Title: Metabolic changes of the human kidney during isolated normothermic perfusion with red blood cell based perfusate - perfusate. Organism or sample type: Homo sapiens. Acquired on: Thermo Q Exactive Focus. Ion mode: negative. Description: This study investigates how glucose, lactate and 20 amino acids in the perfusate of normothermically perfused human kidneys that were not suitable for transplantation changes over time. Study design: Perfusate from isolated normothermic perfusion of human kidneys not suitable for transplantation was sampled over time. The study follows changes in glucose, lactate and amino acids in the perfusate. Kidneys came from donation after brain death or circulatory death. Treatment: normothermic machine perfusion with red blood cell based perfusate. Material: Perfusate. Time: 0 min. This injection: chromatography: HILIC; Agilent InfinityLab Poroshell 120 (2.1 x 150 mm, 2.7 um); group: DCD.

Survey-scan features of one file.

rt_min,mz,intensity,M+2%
12.75,256.905,3.4e4,-
12.75,228.932,2.1e5,-
12.76,214.135,1.2e5,-
12.76,336.890,6.5e4,-
12.76,348.000,3.4e4,-
12.76,295.919,3.1e4,-
12.76,188.939,2.6e5,-
12.76,201.026,6.1e4,-
12.76,190.955,4.4e4,-
12.76,136.991,4.0e4,-
12.76,293.926,3.6e4,-
12.77,142.065,3.7e4,-
12.77,82.003,1.3e5,-
12.77,178.980,4.5e4,-
12.77,474.045,4.1e4,-
12.78,173.958,4.8e4,-
12.78,198.965,1.4e5,-
12.78,144.111,9.5e4,-
12.78,165.040,7.3e4,-
12.78,152.035,5.7e4,-
12.78,250.939,4.8e4,-
12.78,451.889,3.2e4,-
12.79,140.976,6.0e4,-
12.79,164.011,4.6e4,-
12.79,79.956,3.1e4,-
12.80,98.967,5.6e4,-
12.80,378.899,4.2e4,-
12.80,310.055,3.7e4,-
12.80,138.936,3.5e4,-
12.81,134.865,7.9e4,-
12.81,232.915,5.6e4,-
12.81,188.059,4.9e4,-
12.81,343.820,4.6e4,-
12.81,234.894,4.0e4,-
12.81,85.999,3.4e4,-
12.81,306.875,3.2e4,-
12.81,175.020,2.3e5,-
12.81,386.885,9.3e4,-
12.81,159.102,6.6e4,-
12.81,253.217,4.8e4,-
12.81,315.254,4.0e4,-
12.81,138.999,3.7e4,-
12.81,96.986,3.0e4,-
12.82,274.916,1.7e5,-
12.82,344.319,4.4e4,-
12.82,314.908,2.0e5,-
12.82,76.979,5.1e4,-
12.82,256.905,4.0e4,-
12.82,222.935,3.0e4,-
12.83,140.981,6.5e4,-
12.83,139.080,4.5e4,-
12.83,105.019,1.3e5,-
12.83,119.070,5.3e4,-
12.83,329.030,4.7e4,-
12.84,169.011,4.9e4,-
12.84,179.056,4.0e4,-
12.84,132.868,1.1e5,-
12.84,485.026,6.0e4,-
12.84,147.946,3.6e4,-
12.85,82.003,8.0e4,-
12.85,195.051,7.0e4,-
12.86,175.018,2.8e5,-
12.86,134.973,1.4e5,-
12.86,125.900,4.4e4,-
12.86,486.021,4.4e4,-
12.86,166.957,3.8e4,-
12.87,143.034,3.4e4,-
12.87,265.147,3.0e4,-
12.87,119.001,4.6e4,-
12.88,254.961,5.1e4,-
12.88,174.899,7.3e4,-
12.88,175.005,4.5e4,-
12.88,179.056,3.5e4,-
12.88,233.880,3.5e4,-
12.89,140.971,2.3e5,-
12.89,659.986,4.9e4,-
12.89,201.123,3.8e4,-
12.89,206.950,3.8e4,-
12.89,252.943,3.5e4,-
12.89,115.007,2.8e5,-
12.89,141.063,2.2e5,-
12.89,176.064,6.8e4,-
12.90,141.060,1.5e5,-
12.90,466.014,1.4e5,-
12.90,157.050,1.3e5,-
12.90,196.865,7.2e4,-
12.90,371.063,4.5e4,-
12.90,304.078,4.0e4,-
12.90,116.035,3.8e4,-
12.90,145.050,3.4e4,-
12.90,229.119,1.0e5,-
12.90,392.042,6.8e4,-
12.90,158.970,5.5e4,-
12.90,605.956,3.2e4,-
12.91,162.041,8.7e4,-
12.91,132.030,4.0e4,-
12.91,116.972,3.4e4,-
12.91,259.934,2.9e4,-
12.92,235.953,4.5e4,-
12.92,140.979,4.2e4,-
